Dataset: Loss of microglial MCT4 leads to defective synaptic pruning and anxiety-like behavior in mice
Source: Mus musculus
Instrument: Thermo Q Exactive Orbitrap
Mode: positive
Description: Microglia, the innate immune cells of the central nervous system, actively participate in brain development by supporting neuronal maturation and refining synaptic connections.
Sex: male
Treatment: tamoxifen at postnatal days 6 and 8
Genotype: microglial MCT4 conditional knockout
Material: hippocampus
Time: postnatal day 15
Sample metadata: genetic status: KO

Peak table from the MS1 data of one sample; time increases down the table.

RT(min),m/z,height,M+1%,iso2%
1.57,260.924,3.6e4,-,-
1.57,240.032,3.1e4,-,-
1.57,135.946,2.9e4,-,-
1.58,171.993,5.9e5,-,-
1.58,168.920,1.1e5,-,-
1.58,101.060,9.7e4,-,-
1.58,181.993,7.6e4,-,-
1.58,187.127,5.1e4,-,-
1.58,158.036,5.0e4,-,-
1.58,113.969,4.7e4,-,-
1.58,286.855,4.0e4,-,-
1.58,143.011,3.4e4,-,-
1.58,151.097,2.6e4,-,-
1.59,304.893,1.9e5,-,-
1.59,186.981,1.6e5,-,-
1.59,276.897,1.4e5,-,-
1.59,227.983,1.3e5,-,-
1.59,180.045,5.4e4,-,-
1.59,183.982,5.0e4,-,-
1.59,126.956,5.9e4,-,-
1.59,329.918,5.2e4,-,-
1.59,315.942,4.3e4,-,-
1.59,127.112,4.0e4,-,-
1.59,249.970,3.6e4,-,-
1.59,359.819,3.3e4,-,-
1.59,98.071,3.2e4,-,-
1.59,288.942,3.2e4,-,-
1.59,98.961,2.9e4,-,-
1.60,104.107,9.1e4,-,-
1.60,100.024,3.5e4,-,-
1.60,169.998,3.6e4,-,-
1.60,227.128,3.5e4,-,-
1.60,70.065,3.2e4,-,-
1.61,100.510,2.5e5,-,-
1.61,115.980,5.1e4,-,-
1.61,83.038,4.3e4,-,-
1.61,226.016,4.3e4,-,-
1.61,235.031,4.1e4,-,-
1.62,303.059,2.8e4,-,-
1.63,154.059,4.8e4,-,-
1.63,181.084,4.8e4,-,-
1.63,129.959,3.8e4,-,-
1.63,296.971,3.2e4,-,-
1.63,269.247,2.9e4,-,-
1.63,220.118,6.1e5,9,-
1.63,113.960,1.2e5,-,-
1.63,140.962,1.0e5,-,-
1.63,98.516,8.6e4,-,-
1.63,101.509,3.8e4,-,-
1.64,107.517,6.5e4,-,-
1.64,187.964,3.9e4,-,-
1.64,125.972,3.8e4,-,-
1.64,142.098,3.0e4,-,-
1.64,190.988,2.9e4,-,-
1.65,224.128,3.5e5,14,-
1.65,242.100,1.1e5,-,-
1.65,121.101,4.1e4,-,-
1.65,157.123,3.7e4,-,-
1.65,308.091,1.0e5,-,-
1.65,111.023,7.5e4,-,-
1.65,215.016,7.4e4,-,-
1.65,287.980,6.2e4,-,-
1.65,131.969,3.8e4,-,-
1.65,234.928,2.8e4,-,-
1.66,70.514,3.1e4,-,-
1.67,305.098,1.8e5,-,-
1.67,322.077,1.1e5,-,-
1.67,327.080,6.2e4,-,-
1.67,132.531,3.3e4,-,-
1.67,384.115,7.2e4,-,-
1.67,135.044,4.3e4,-,-
1.67,135.117,2.2e4,-,-
1.68,139.112,3.9e4,-,-
1.68,238.144,3.8e4,-,-
1.68,77.999,5.7e5,-,-
1.68,247.167,1.3e5,-,-
1.68,173.078,7.2e4,-,-
1.68,224.996,3.7e4,-,-
1.68,100.039,3.6e4,-,-
1.69,99.012,3.5e5,-,-
1.69,208.133,2.8e5,-,-
1.69,112.967,1.7e5,-,-
1.69,117.960,1.3e5,-,-
1.69,127.076,1.3e5,-,-
1.69,133.975,7.7e4,-,-
1.69,608.089,4.5e4,-,-
1.69,112.519,4.3e4,-,-
1.69,197.154,3.7e4,-,-
1.69,391.284,3.5e4,-,-
1.69,189.124,1.0e5,-,-
1.69,136.076,4.1e4,-,-
1.69,171.138,2.9e4,-,-
1.70,81.070,7.2e4,-,-
1.70,100.112,6.1e4,-,-
1.70,77.043,5.6e4,-,-
1.71,284.207,4.8e5,-,-
1.71,136.062,3.1e5,-,-
1.71,249.243,1.6e5,-,-
1.71,182.994,1.2e5,-,-
1.71,247.129,1.2e5,-,-
